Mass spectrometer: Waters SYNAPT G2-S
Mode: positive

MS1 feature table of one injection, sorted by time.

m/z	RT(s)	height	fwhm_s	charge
207.065	145	7.5e2	6	-
223.133	145	6.3e2	40	-
249.149	145	5.5e2	9	-
355.173	145	5.4e2	12	-
221.154	145	5.2e2	23	-
215.143	145	3.7e2	11	-
242.176	145	3.7e2	13	-
243.065	146	1.5e3	4	-
175.148	146	1.1e3	6	-
177.127	146	8.0e2	7	-
265.156	146	7.3e2	9	-
251.164	146	5.9e2	9	-
193.158	146	5.0e2	13	-
224.128	147	4.2e3	4	-
149.096	147	4.0e3	7	1
182.129	147	3.3e3	4	-
242.139	147	3.1e3	4	-
264.121	147	2.5e3	5	-
235.108	147	2.3e3	5	-
485.046	147	2.2e3	4	-
167.107	147	1.4e3	11	-
181.123	147	7.2e2	7	-
178.123	147	6.7e2	7	-
297.168	147	5.0e2	8	-
288.122	147	3.2e2	24	-
503.118	148	6.6e3	7	-
426.176	148	2.7e3	5	1
169.086	148	6.4e2	5	-
217.122	148	4.2e2	33	-
241.105	149	1.9e3	4	1
369.152	149	1.6e3	4	-
238.146	149	4.8e2	6	-
374.253	149	3.6e2	8	-
967.478	149	3.3e2	7	-
181.086	150	1.4e3	4	-
328.175	150	6.0e2	13	-
322.133	150	3.8e2	11	-
327.143	150	3.4e2	6	-
196.094	151	3.5e3	4	-
212.059	151	2.7e3	3	-
